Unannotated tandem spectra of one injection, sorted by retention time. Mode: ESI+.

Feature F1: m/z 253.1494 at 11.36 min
70.0672 = 999
230.1179 = 749
229.1590 = 516
116.0732 = 412
72.0828 = 365
86.0986 = 300
120.0833 = 249
136.0784 = 199
235.1484 = 177
118.0888 = 168
244.1337 = 120
205.1222 = 100
199.1481 = 76
231.1215 = 70
57.0718 = 68
171.1526 = 68
213.1275 = 60
230.1623 = 59
245.1333 = 59
227.1070 = 57
223.1120 = 54
213.1638 = 49
215.1432 = 46
217.1376 = 44
71.0705 = 44
245.1178 = 39
185.1685 = 38
183.1529 = 35

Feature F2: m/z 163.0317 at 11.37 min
98.9779 = 999
70.0673 = 509
116.0733 = 346
86.0988 = 194
72.0830 = 194
116.9887 = 187
57.0719 = 146
120.0835 = 144
118.0890 = 108
161.0995 = 106
93.0391 = 56
101.0109 = 52
149.0265 = 52
95.0880 = 51
132.9612 = 44
136.0786 = 43
81.0722 = 43
69.0721 = 40
158.9998 = 37
107.0882 = 34
132.1048 = 34
56.9668 = 33
133.0677 = 33
109.1038 = 33
121.0676 = 30
119.0217 = 30
149.0992 = 29
91.0567 = 28

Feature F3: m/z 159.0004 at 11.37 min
98.9777 = 999
70.0672 = 362
116.0732 = 286
116.9885 = 245
86.0987 = 152
72.0828 = 150
120.0834 = 120
57.0718 = 105
118.0888 = 87
158.9996 = 69
149.0263 = 58
101.0107 = 48
132.9610 = 46
93.0390 = 45
136.0784 = 42
56.9667 = 40
95.0879 = 39
119.0215 = 35
132.1046 = 34
133.0676 = 34
81.0721 = 34
69.0720 = 33
149.0991 = 31
107.0880 = 29
121.0674 = 29
134.9992 = 29
109.1037 = 28
102.9707 = 27

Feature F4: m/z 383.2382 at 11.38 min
70.0672 = 999
230.1177 = 307
72.0828 = 306
229.1589 = 260
86.0986 = 203
136.0784 = 180
120.0833 = 180
116.0731 = 162
244.1335 = 67
235.1483 = 60
118.0888 = 53
217.1376 = 49
183.1528 = 47
71.0705 = 46
205.1222 = 45
245.1331 = 39
155.0845 = 38
227.1069 = 36
171.1525 = 34
110.0737 = 30
230.1622 = 30
344.1867 = 29
185.1685 = 28
231.1213 = 28
341.1875 = 28
215.1431 = 26
383.2346 = 25
84.0466 = 25

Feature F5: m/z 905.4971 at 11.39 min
70.0672 = 999
229.1590 = 389
383.2357 = 207
217.1378 = 195
155.0845 = 195
120.0834 = 127
245.1330 = 117
136.0784 = 114
227.1070 = 111
183.1529 = 99
86.0986 = 96
72.0828 = 92
286.1813 = 84
127.0892 = 70
337.2294 = 55
235.1485 = 54
263.1439 = 52
226.1229 = 49
110.0738 = 47
71.0705 = 45
230.1626 = 45
199.1117 = 45
627.3603 = 43
384.2390 = 42
230.1178 = 41
115.0891 = 39
244.1337 = 39
365.2248 = 37

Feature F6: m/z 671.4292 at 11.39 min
70.0672 = 999
229.1589 = 143
72.0827 = 126
86.0986 = 121
120.0833 = 103
230.1178 = 94
183.1528 = 72
155.0845 = 59
217.1376 = 59
136.0784 = 53
383.2350 = 47
110.0737 = 46
71.0704 = 43
84.0466 = 42
245.1327 = 37
244.1336 = 34
101.0733 = 31
115.0891 = 31
116.0731 = 29
226.1228 = 29
98.0624 = 27
56.0513 = 25
104.0552 = 23
173.1319 = 23
127.0892 = 20

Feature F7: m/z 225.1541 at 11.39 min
70.0672 = 999
116.0731 = 520
72.0828 = 379
86.0986 = 333
120.0833 = 282
118.0888 = 196
136.0784 = 174
57.0718 = 137
199.1480 = 102
98.9777 = 93
207.1420 = 93
223.1119 = 86
171.1525 = 69
161.0993 = 68
205.1220 = 65
213.1273 = 56
132.1046 = 53
225.1528 = 51
215.1431 = 48
195.1418 = 47
71.0705 = 44
171.1160 = 42
213.1637 = 39
189.1313 = 38
217.1377 = 38
95.0879 = 33
104.0553 = 32
185.1685 = 30

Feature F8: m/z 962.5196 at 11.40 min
70.0672 = 999
229.1590 = 424
383.2359 = 291
155.0846 = 241
217.1378 = 222
136.0784 = 132
245.1330 = 122
227.1071 = 119
120.0834 = 119
183.1529 = 111
127.0892 = 100
286.1814 = 97
72.0828 = 81
337.2296 = 75
86.0986 = 71
235.1485 = 70
384.2391 = 63
627.3612 = 61
263.1440 = 55
199.1117 = 53
230.1626 = 52
365.2250 = 47
71.0705 = 47
226.1230 = 46
252.1390 = 44
110.0738 = 40
326.1770 = 37
230.1179 = 36

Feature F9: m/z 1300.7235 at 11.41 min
183.1534 = 999
337.2307 = 871
155.0851 = 854
229.1598 = 724
594.3376 = 601
230.1187 = 544
365.2263 = 538
120.0838 = 437
252.1398 = 409
217.1384 = 399
212.1078 = 321
245.1338 = 312
136.0789 = 300
167.0854 = 251
226.1237 = 248
211.1489 = 241
428.2233 = 233
440.2600 = 229
383.2372 = 222
240.1759 = 212
595.3406 = 211
244.1346 = 194
838.4631 = 183
185.0963 = 183
201.1280 = 179
534.2313 = 173
110.0741 = 162
338.2340 = 158

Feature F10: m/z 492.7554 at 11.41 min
70.0671 = 999
72.0827 = 252
120.0833 = 182
86.0986 = 152
230.1177 = 147
229.1588 = 143
136.0783 = 133
116.0731 = 76
183.1528 = 51
217.1375 = 50
71.0705 = 45
244.1335 = 43
110.0737 = 36
155.0845 = 35
84.0466 = 33
245.1330 = 31
235.1483 = 27
205.1221 = 25
56.0513 = 23
227.1069 = 22
104.0552 = 21
115.0891 = 21
84.0829 = 20

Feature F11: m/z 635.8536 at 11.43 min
70.0672 = 999
230.1178 = 162
72.0828 = 161
229.1590 = 153
86.0986 = 137
120.0833 = 111
183.1528 = 76
217.1377 = 62
136.0784 = 55
155.0845 = 54
244.1336 = 52
110.0737 = 46
71.0705 = 45
84.0466 = 44
116.0732 = 43
383.2350 = 42
245.1331 = 40
173.1319 = 33
226.1229 = 32
115.0891 = 31
101.0733 = 31
227.1070 = 28
104.0552 = 27
98.0624 = 26
201.1273 = 26
211.1482 = 24
56.0514 = 24
205.1223 = 23

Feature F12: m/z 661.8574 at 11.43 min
70.0672 = 999
229.1589 = 145
72.0828 = 136
86.0986 = 121
120.0833 = 111
230.1178 = 84
183.1528 = 75
217.1376 = 68
383.2349 = 64
155.0845 = 63
136.0784 = 54
110.0737 = 48
84.0466 = 46
71.0705 = 46
245.1327 = 39
244.1336 = 35
115.0891 = 33
173.1319 = 32
101.0733 = 31
116.0731 = 31
98.0624 = 29
226.1229 = 29
56.0513 = 25
227.1069 = 24
127.0892 = 23
104.0552 = 22
84.0829 = 21

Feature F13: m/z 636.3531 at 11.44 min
70.0671 = 999
72.0827 = 155
86.0986 = 135
120.0833 = 93
229.1587 = 91
230.1175 = 79
183.1527 = 55
155.0845 = 45
84.0465 = 44
71.0704 = 44
136.0783 = 44
110.0737 = 43
217.1375 = 41
383.2337 = 38
116.0731 = 32
101.0732 = 31
244.1334 = 30
173.1318 = 28
115.0891 = 28
245.1324 = 28
98.0623 = 26
56.0513 = 25
104.0552 = 24
84.0829 = 23
226.1226 = 21

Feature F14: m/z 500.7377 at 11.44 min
70.0671 = 999
72.0827 = 270
120.0833 = 219
230.1176 = 164
86.0986 = 154
229.1588 = 140
136.0783 = 137
116.0731 = 77
217.1376 = 61
183.1527 = 57
244.1335 = 56
71.0704 = 44
155.0845 = 41
245.1331 = 37
110.0737 = 37
84.0465 = 35
205.1221 = 32
227.1069 = 31
173.1318 = 29
383.2347 = 28
235.1483 = 26
201.1272 = 24
56.0513 = 23
226.1227 = 23
84.0829 = 22
104.0552 = 22
115.0891 = 21
101.0732 = 21

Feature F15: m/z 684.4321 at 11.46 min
70.0671 = 999
72.0827 = 134
229.1587 = 125
86.0986 = 112
120.0833 = 98
230.1176 = 86
217.1375 = 63
183.1527 = 61
155.0844 = 60
383.2346 = 57
136.0783 = 48
110.0737 = 47
71.0704 = 44
84.0465 = 41
245.1326 = 37
173.1318 = 37
244.1334 = 36
115.0890 = 31
101.0732 = 30
116.0731 = 27
201.1272 = 26
227.1068 = 26
98.0623 = 26
226.1227 = 26
104.0552 = 25
56.0513 = 24

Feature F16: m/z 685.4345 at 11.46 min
70.0671 = 999
72.0827 = 133
86.0986 = 112
229.1587 = 103
120.0833 = 95
230.1176 = 77
183.1527 = 53
217.1375 = 52
155.0844 = 46
71.0704 = 45
136.0783 = 43
110.0737 = 43
84.0465 = 41
383.2332 = 36
173.1318 = 31
244.1333 = 29
115.0891 = 28
245.1324 = 28
101.0733 = 27
116.0731 = 27
98.0623 = 26
56.0513 = 25
227.1068 = 22
226.1227 = 21
104.0552 = 20
89.0619 = 20

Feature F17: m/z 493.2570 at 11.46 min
70.0672 = 999
72.0827 = 276
120.0833 = 243
230.1177 = 190
86.0986 = 154
229.1588 = 152
136.0783 = 147
116.0731 = 79
217.1375 = 61
244.1335 = 55
183.1528 = 54
71.0705 = 45
155.0845 = 39
110.0737 = 39
245.1330 = 36
235.1483 = 34
173.1319 = 34
84.0466 = 32
205.1221 = 32
227.1069 = 31
89.0619 = 25
201.1272 = 23
56.0513 = 23
383.2346 = 22
226.1228 = 22
84.0829 = 22
104.0552 = 20

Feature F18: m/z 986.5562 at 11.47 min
70.0671 = 999
229.1588 = 486
383.2353 = 414
217.1376 = 255
155.0844 = 227
227.1068 = 187
245.1328 = 159
136.0783 = 133
120.0833 = 122
286.1811 = 105
183.1527 = 102
127.0891 = 96
72.0827 = 81
384.2386 = 80
627.3601 = 76
326.1766 = 75
337.2292 = 75
263.1437 = 71
235.1482 = 70
199.1115 = 69
86.0985 = 63
230.1624 = 56
365.2245 = 55
71.0704 = 45
548.2806 = 43
252.1387 = 43
244.1335 = 39
226.1228 = 37

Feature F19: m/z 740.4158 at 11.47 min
70.0671 = 999
72.0827 = 159
229.1587 = 148
120.0832 = 121
86.0985 = 114
230.1176 = 103
383.2346 = 82
217.1375 = 72
183.1527 = 66
155.0844 = 65
110.0737 = 59
84.0465 = 51
136.0783 = 51
244.1334 = 49
245.1325 = 48
101.0732 = 44
71.0704 = 44
173.1318 = 43
227.1068 = 41
115.0890 = 41
226.1227 = 38
104.0552 = 34
98.0623 = 33
89.0619 = 31
201.1271 = 31
116.0730 = 31
205.1221 = 31
56.0513 = 30

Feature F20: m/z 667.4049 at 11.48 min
70.0672 = 999
72.0828 = 145
229.1590 = 130
86.0987 = 114
230.1178 = 100
120.0834 = 96
183.1529 = 69
217.1377 = 64
173.1320 = 52
84.0466 = 50
136.0785 = 49
71.0705 = 45
155.0846 = 43
110.0738 = 42
244.1336 = 37
116.0732 = 27
245.1333 = 27
56.0514 = 27
98.0624 = 26
226.1230 = 26
115.0892 = 25
89.0620 = 23
101.0734 = 22
84.0830 = 22
227.1070 = 21

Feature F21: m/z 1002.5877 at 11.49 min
70.0671 = 999
229.1589 = 433
383.2354 = 302
217.1377 = 231
155.0845 = 221
227.1069 = 180
245.1329 = 140
136.0784 = 129
120.0833 = 128
127.0892 = 101
183.1528 = 94
286.1812 = 90
72.0827 = 80
199.1116 = 72
326.1768 = 68
86.0986 = 64
337.2294 = 62
235.1484 = 58
263.1438 = 58
384.2388 = 58
627.3603 = 54
230.1625 = 53
71.0704 = 45
365.2247 = 44
226.1229 = 38
252.1388 = 36
548.2806 = 36
115.0891 = 36

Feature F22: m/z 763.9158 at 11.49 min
70.0672 = 999
229.1589 = 186
72.0828 = 137
120.0833 = 132
86.0986 = 115
383.2351 = 115
217.1376 = 90
110.0737 = 78
155.0845 = 67
183.1528 = 66
227.1069 = 64
245.1328 = 58
84.0466 = 56
101.0733 = 51
136.0784 = 49
115.0891 = 48
230.1178 = 48
226.1228 = 46
71.0705 = 43
244.1336 = 41
98.0624 = 37
326.1765 = 33
104.0552 = 33
286.1812 = 32
56.0513 = 29
116.0731 = 28
89.0619 = 25
121.0674 = 25

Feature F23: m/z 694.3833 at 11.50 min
70.0672 = 999
72.0827 = 148
229.1589 = 146
230.1178 = 137
86.0986 = 119
120.0833 = 111
183.1528 = 71
217.1376 = 70
155.0845 = 69
383.2350 = 66
136.0784 = 53
173.1319 = 52
244.1336 = 51
110.0737 = 48
245.1332 = 47
71.0705 = 46
84.0466 = 38
201.1273 = 37
227.1069 = 36
115.0891 = 35
101.0733 = 34
116.0731 = 34
226.1228 = 31
104.0552 = 27
98.0624 = 27
205.1222 = 24
213.0911 = 23
337.2291 = 22

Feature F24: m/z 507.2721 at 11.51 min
70.0671 = 999
72.0827 = 270
120.0833 = 255
230.1176 = 179
86.0986 = 164
229.1588 = 138
136.0783 = 131
116.0731 = 88
217.1376 = 62
183.1527 = 56
244.1334 = 54
383.2346 = 49
71.0704 = 45
155.0844 = 43
110.0737 = 39
245.1330 = 39
173.1318 = 36
205.1221 = 36
201.1272 = 34
84.0465 = 33
227.1068 = 32
226.1228 = 25
115.0891 = 25
104.0552 = 24
101.0733 = 24
235.1482 = 22
89.0619 = 22
121.0866 = 22

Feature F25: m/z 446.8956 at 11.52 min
70.0671 = 999
72.0827 = 299
120.0833 = 279
230.1177 = 216
86.0986 = 188
229.1588 = 170
136.0783 = 164
116.0731 = 128
244.1335 = 67
217.1376 = 62
383.2346 = 51
183.1528 = 49
205.1222 = 48
235.1483 = 47
71.0705 = 44
110.0737 = 40
245.1331 = 39
155.0845 = 39
173.1319 = 36
227.1069 = 34
201.1272 = 31
84.0465 = 28
223.1118 = 27
104.0552 = 25
118.0888 = 24
215.1430 = 24
323.1765 = 23
121.0866 = 23

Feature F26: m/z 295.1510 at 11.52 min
70.0672 = 999
120.0834 = 628
230.1179 = 481
72.0828 = 381
229.1590 = 379
116.0732 = 337
86.0986 = 283
136.0784 = 244
262.2425 = 218
235.1485 = 177
244.1337 = 129
223.1120 = 115
205.1223 = 112
214.2207 = 111
263.1438 = 92
118.0889 = 71
245.1334 = 66
217.1377 = 62
121.0867 = 52
74.0621 = 52
57.0718 = 49
201.1273 = 49
71.0705 = 45
231.1216 = 45
171.1161 = 44
215.1431 = 43
230.1623 = 42
245.1180 = 42

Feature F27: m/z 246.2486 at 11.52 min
70.0672 = 999
120.0834 = 705
230.1180 = 641
229.1591 = 477
116.0732 = 466
72.0829 = 374
86.0987 = 321
235.1486 = 224
136.0785 = 223
223.1121 = 172
244.1339 = 148
214.2208 = 123
205.1224 = 110
225.1530 = 108
57.0718 = 102
118.0889 = 81
171.1162 = 66
121.0868 = 64
231.1217 = 59
74.0622 = 58
201.1274 = 54
215.1433 = 53
217.1377 = 52
230.1626 = 50
143.1209 = 46
71.0706 = 45
213.1275 = 45
122.0839 = 44

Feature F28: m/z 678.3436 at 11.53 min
70.0672 = 999
72.0828 = 146
229.1589 = 126
86.0986 = 119
230.1177 = 117
120.0833 = 95
383.2349 = 70
155.0845 = 66
183.1528 = 66
217.1376 = 61
136.0784 = 49
71.0705 = 44
245.1330 = 43
173.1319 = 43
244.1335 = 42
110.0737 = 41
84.0466 = 40
201.1272 = 36
101.0733 = 34
116.0731 = 30
226.1228 = 29
115.0891 = 29
98.0624 = 24
104.0552 = 24
56.0513 = 24
227.1069 = 23
147.0792 = 21
337.2288 = 21

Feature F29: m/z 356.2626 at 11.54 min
70.0672 = 999
230.1179 = 377
72.0828 = 324
120.0834 = 305
229.1590 = 273
86.0986 = 238
136.0784 = 228
116.0732 = 213
244.1337 = 112
235.1484 = 103
205.1223 = 73
217.1377 = 66
245.1333 = 57
155.0845 = 50
223.1120 = 49
201.1273 = 48
263.1438 = 45
183.1529 = 44
71.0705 = 41
300.1970 = 41
245.1179 = 39
173.1319 = 36
215.1431 = 36
118.0888 = 35
227.1071 = 35
231.1215 = 34
341.1877 = 33
230.1624 = 31

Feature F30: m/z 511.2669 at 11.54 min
70.0671 = 999
72.0828 = 260
120.0833 = 221
230.1177 = 184
86.0986 = 173
229.1588 = 128
136.0784 = 127
116.0731 = 85
383.2345 = 76
244.1335 = 59
217.1376 = 56
183.1528 = 49
155.0845 = 43
71.0705 = 43
245.1331 = 38
201.1272 = 38
205.1222 = 37
110.0737 = 36
84.0465 = 31
173.1319 = 31
101.0733 = 29
227.1068 = 27
115.0891 = 25
104.0552 = 25
235.1483 = 24
226.1227 = 23
84.0829 = 21
118.0888 = 21

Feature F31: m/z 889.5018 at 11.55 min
70.0674 = 999
229.1598 = 620
383.2372 = 608
217.1385 = 275
155.0850 = 226
245.1338 = 170
286.1823 = 160
627.3636 = 155
227.1077 = 138
136.0788 = 123
384.2405 = 120
120.0838 = 105
183.1535 = 104
337.2307 = 91
263.1449 = 88
86.0989 = 88
235.1493 = 88
72.0831 = 86
326.1781 = 75
365.2262 = 74
230.1634 = 72
127.0897 = 67
230.1186 = 55
244.1346 = 55
628.3666 = 53
226.1237 = 51
252.1397 = 49
360.1995 = 42

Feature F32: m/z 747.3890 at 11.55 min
70.0672 = 999
229.1589 = 179
72.0828 = 141
383.2353 = 129
120.0833 = 123
86.0986 = 118
230.1177 = 104
217.1376 = 88
155.0845 = 88
183.1528 = 82
110.0737 = 65
136.0784 = 64
245.1328 = 61
244.1336 = 55
84.0465 = 49
101.0733 = 47
71.0704 = 46
115.0891 = 44
226.1228 = 40
227.1069 = 39
173.1319 = 34
286.1811 = 34
98.0623 = 33
104.0552 = 30
337.2290 = 29
201.1272 = 29
263.1438 = 27
116.0731 = 26

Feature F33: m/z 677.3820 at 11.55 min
70.0672 = 999
72.0828 = 151
86.0986 = 127
229.1589 = 123
230.1178 = 122
120.0834 = 105
383.2350 = 85
155.0846 = 69
183.1528 = 67
217.1377 = 60
136.0784 = 54
110.0737 = 50
244.1337 = 45
71.0705 = 45
84.0466 = 43
245.1331 = 41
173.1319 = 40
101.0733 = 38
116.0731 = 35
201.1273 = 34
115.0891 = 34
226.1229 = 30
104.0552 = 26
98.0624 = 25
56.0514 = 23
147.0793 = 22
337.2289 = 21
227.1070 = 20

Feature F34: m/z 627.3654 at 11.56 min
70.0671 = 999
230.1177 = 179
72.0827 = 173
86.0986 = 155
229.1588 = 145
120.0833 = 121
383.2350 = 105
183.1527 = 80
244.1335 = 69
217.1376 = 66
155.0844 = 63
136.0783 = 60
116.0731 = 53
110.0737 = 48
245.1329 = 48
71.0704 = 45
84.0465 = 44
201.1272 = 42
173.1318 = 42
226.1228 = 40
101.0732 = 39
115.0890 = 36
104.0552 = 30
205.1221 = 30
337.2289 = 29
211.1480 = 28
147.0792 = 28
227.1068 = 28

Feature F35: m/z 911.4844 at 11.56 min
70.0672 = 999
229.1592 = 456
383.2362 = 323
217.1380 = 220
155.0847 = 209
245.1332 = 134
136.0785 = 132
120.0835 = 108
286.1817 = 107
183.1530 = 106
227.1073 = 103
86.0987 = 93
72.0829 = 87
127.0894 = 75
627.3616 = 75
337.2299 = 68
235.1487 = 65
263.1442 = 65
384.2394 = 62
230.1628 = 53
226.1232 = 50
230.1180 = 47
244.1340 = 47
365.2253 = 46
71.0706 = 44
326.1772 = 41
110.0739 = 40
252.1392 = 40

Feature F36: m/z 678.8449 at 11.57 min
70.0671 = 999
72.0827 = 148
230.1177 = 143
229.1588 = 143
86.0986 = 126
120.0833 = 109
383.2351 = 100
155.0844 = 80
183.1527 = 80
217.1376 = 70
136.0783 = 57
244.1335 = 56
110.0737 = 50
245.1330 = 48
173.1318 = 44
71.0704 = 44
101.0732 = 42
84.0465 = 42
201.1272 = 41
116.0731 = 36
115.0890 = 35
226.1228 = 32
104.0552 = 30
98.0623 = 27
147.0792 = 26
337.2289 = 26
227.1068 = 24
56.0513 = 23

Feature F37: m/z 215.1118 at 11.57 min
70.0673 = 999
116.0733 = 621
120.0835 = 382
86.0987 = 367
72.0829 = 329
98.9778 = 284
57.0718 = 199
136.0786 = 187
215.1111 = 141
205.1223 = 123
105.0361 = 111
118.0890 = 105
116.9886 = 94
187.0793 = 91
159.0838 = 84
95.0880 = 76
83.0878 = 66
213.1640 = 64
166.0898 = 58
81.0721 = 55
187.1164 = 54
132.1048 = 54
74.0622 = 54
131.0884 = 52
201.1272 = 52
69.0720 = 50
109.1038 = 48
171.1161 = 48

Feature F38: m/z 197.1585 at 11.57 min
70.0672 = 999
98.9777 = 834
116.0732 = 728
120.0834 = 436
86.0987 = 386
72.0828 = 329
116.9885 = 322
57.0718 = 241
105.0359 = 224
136.0784 = 194
187.0792 = 147
95.0879 = 130
83.0877 = 128
159.0837 = 124
118.0888 = 118
187.1159 = 102
166.0896 = 90
131.0883 = 79
151.1512 = 77
69.0719 = 75
149.0264 = 74
109.1037 = 73
132.1047 = 68
132.9610 = 66
81.0721 = 64
121.1038 = 61
134.9993 = 60
173.1315 = 57

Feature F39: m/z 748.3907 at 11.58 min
70.0672 = 999
229.1590 = 158
72.0828 = 137
120.0834 = 120
86.0986 = 119
383.2354 = 108
230.1179 = 102
155.0846 = 84
217.1377 = 79
183.1529 = 76
110.0738 = 67
136.0784 = 61
244.1337 = 53
245.1329 = 51
84.0466 = 50
101.0733 = 48
71.0705 = 44
115.0891 = 41
226.1229 = 37
98.0624 = 33
104.0553 = 31
227.1071 = 28
286.1813 = 28
147.0793 = 26
337.2292 = 26
127.0893 = 26
116.0732 = 26
56.0514 = 25

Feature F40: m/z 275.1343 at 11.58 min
70.0673 = 999
230.1181 = 758
229.1593 = 516
116.0733 = 454
262.2428 = 353
86.0987 = 327
72.0829 = 325
120.0835 = 272
136.0786 = 226
244.1340 = 219
235.1487 = 209
214.2209 = 132
245.1181 = 123
263.1441 = 118
205.1224 = 116
118.0889 = 87
245.1337 = 77
215.1434 = 76
223.1122 = 71
57.0718 = 70
231.1218 = 69
201.1275 = 67
217.1379 = 60
230.1626 = 57
213.1640 = 57
185.1688 = 56
213.1276 = 55
74.0622 = 55

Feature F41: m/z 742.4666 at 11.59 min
70.0672 = 999
72.0828 = 145
229.1589 = 127
86.0986 = 114
120.0834 = 112
230.1178 = 111
383.2351 = 86
155.0845 = 78
183.1528 = 74
217.1376 = 66
110.0737 = 62
136.0784 = 52
84.0466 = 50
101.0733 = 47
244.1336 = 46
71.0705 = 46
245.1332 = 41
115.0891 = 39
173.1319 = 38
226.1228 = 35
98.0624 = 30
201.1273 = 29
104.0552 = 29
56.0514 = 26
116.0731 = 26
337.2291 = 24
211.1481 = 22
74.0621 = 22

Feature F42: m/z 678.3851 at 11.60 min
70.0672 = 999
72.0828 = 150
86.0987 = 127
120.0834 = 100
230.1179 = 95
229.1590 = 83
383.2342 = 58
155.0846 = 58
183.1529 = 54
136.0785 = 47
71.0705 = 45
110.0738 = 45
84.0466 = 43
217.1377 = 40
101.0734 = 38
244.1337 = 35
116.0732 = 33
115.0892 = 31
173.1320 = 31
245.1332 = 27
104.0553 = 26
201.1274 = 24
56.0514 = 24
98.0624 = 24
226.1230 = 22
147.0794 = 21

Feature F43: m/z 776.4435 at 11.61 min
70.0672 = 999
229.1591 = 149
72.0828 = 130
86.0987 = 113
120.0835 = 113
383.2352 = 93
155.0847 = 82
230.1180 = 82
183.1530 = 71
217.1379 = 69
110.0738 = 68
136.0785 = 56
84.0466 = 54
101.0734 = 49
71.0705 = 45
244.1338 = 43
115.0892 = 42
245.1330 = 40
226.1231 = 38
98.0625 = 30
104.0553 = 29
56.0514 = 27
127.0893 = 26
116.0732 = 26
286.1814 = 25
169.1370 = 24
74.0622 = 23
147.0794 = 23

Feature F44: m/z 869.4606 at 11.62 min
70.0673 = 999
229.1593 = 353
383.2362 = 238
155.0847 = 173
217.1380 = 161
136.0786 = 115
230.1182 = 113
86.0987 = 112
183.1531 = 111
120.0835 = 108
245.1332 = 100
72.0829 = 95
286.1817 = 77
244.1341 = 65
337.2299 = 56
127.0894 = 55
627.3615 = 51
226.1232 = 48
263.1443 = 48
235.1488 = 47
110.0739 = 47
71.0706 = 45
384.2394 = 44
227.1073 = 42
169.1371 = 42
115.0893 = 40
84.0467 = 39
230.1628 = 38

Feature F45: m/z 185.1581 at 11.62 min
98.9778 = 999
70.0672 = 608
116.0733 = 547
116.9886 = 352
86.0987 = 263
57.0718 = 199
72.0829 = 193
105.0360 = 189
159.0838 = 152
120.0835 = 145
95.0880 = 121
83.0878 = 119
131.0883 = 94
136.0785 = 90
118.0889 = 87
69.0720 = 85
151.1513 = 75
109.1038 = 64
132.9611 = 62
81.0721 = 61
132.1047 = 53
149.0264 = 51
93.0390 = 50
121.1039 = 47
134.9993 = 46
107.0881 = 46
105.0724 = 41
93.0723 = 39

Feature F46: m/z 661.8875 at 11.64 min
70.0672 = 999
72.0828 = 153
230.1178 = 148
86.0986 = 147
229.1589 = 121
120.0833 = 113
183.1528 = 81
383.2351 = 80
155.0845 = 69
217.1376 = 56
173.1319 = 54
136.0784 = 53
244.1336 = 53
233.1327 = 49
110.0737 = 47
71.0705 = 46
201.1273 = 45
116.0731 = 44
84.0466 = 42
245.1332 = 40
101.0733 = 39
115.0891 = 37
226.1228 = 34
104.0552 = 29
205.1222 = 27
211.1482 = 26
337.2290 = 25
213.0910 = 25

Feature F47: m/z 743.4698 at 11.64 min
70.0673 = 999
72.0829 = 132
86.0987 = 122
120.0835 = 91
230.1180 = 61
229.1591 = 60
155.0847 = 53
183.1531 = 50
110.0739 = 49
136.0786 = 46
71.0706 = 44
383.2337 = 43
84.0467 = 42
101.0735 = 36
217.1379 = 34
173.1321 = 33
115.0893 = 31
233.1329 = 30
98.0625 = 27
116.0733 = 26
244.1338 = 26
56.0514 = 24
104.0554 = 22
201.1275 = 22
245.1334 = 21

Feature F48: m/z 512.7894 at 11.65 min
70.0672 = 999
230.1177 = 297
72.0828 = 214
86.0986 = 194
229.1588 = 104
136.0783 = 100
120.0833 = 97
116.0731 = 85
201.1272 = 70
244.1335 = 64
183.1528 = 64
173.1319 = 60
233.1326 = 55
71.0705 = 47
155.0845 = 46
383.2347 = 41
217.1376 = 40
300.1967 = 37
205.1222 = 32
110.0737 = 32
261.1280 = 31
213.0910 = 30
245.1333 = 30
84.0466 = 29
337.2287 = 27
231.1214 = 27
133.0634 = 26
115.0891 = 24

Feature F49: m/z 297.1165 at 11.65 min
70.0673 = 999
230.1183 = 686
116.0734 = 371
86.0988 = 330
72.0830 = 307
229.1594 = 253
136.0787 = 160
120.0836 = 131
244.1341 = 122
205.1226 = 87
235.1489 = 76
262.2430 = 71
118.0891 = 71
201.1277 = 69
173.1322 = 59
231.1219 = 59
57.0719 = 56
245.1183 = 53
263.1443 = 47
71.0707 = 42
215.1435 = 38
213.1279 = 37
214.2210 = 37
104.0555 = 35
74.0623 = 34
89.0622 = 31
245.1342 = 31
217.1380 = 30

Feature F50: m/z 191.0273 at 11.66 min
98.9778 = 999
70.0672 = 866
116.0733 = 709
116.9886 = 423
86.0987 = 375
72.0829 = 274
57.0718 = 272
105.0360 = 265
83.0878 = 167
95.0880 = 151
120.0835 = 149
187.0793 = 130
159.0838 = 128
136.0785 = 119
187.1160 = 119
69.0720 = 116
118.0889 = 114
173.1319 = 104
151.1513 = 100
81.0721 = 80
131.0883 = 80
109.1038 = 80
149.0264 = 72
132.9611 = 72
132.1047 = 70
134.9993 = 60
121.1039 = 58
93.0390 = 57

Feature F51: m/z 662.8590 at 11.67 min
70.0672 = 999
72.0828 = 162
230.1177 = 147
86.0986 = 128
120.0833 = 76
173.1319 = 71
183.1528 = 64
229.1588 = 60
155.0845 = 56
201.1272 = 49
136.0784 = 46
71.0705 = 44
383.2334 = 36
84.0466 = 34
217.1376 = 34
110.0737 = 32
233.1326 = 31
116.0731 = 30
244.1335 = 27
101.0733 = 26
115.0891 = 25
213.0910 = 22
133.0634 = 22
245.1330 = 20
98.0624 = 20
337.2281 = 20

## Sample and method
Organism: Buttiauxella noackiae
Mass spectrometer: Q Exactive
Preparation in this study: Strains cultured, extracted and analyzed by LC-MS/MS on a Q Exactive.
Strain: NSW 11
Dataset: Tiny Earth JGI strains Batch 1
Tags: Tiny Earth, JGI, Antibiotic Discovery
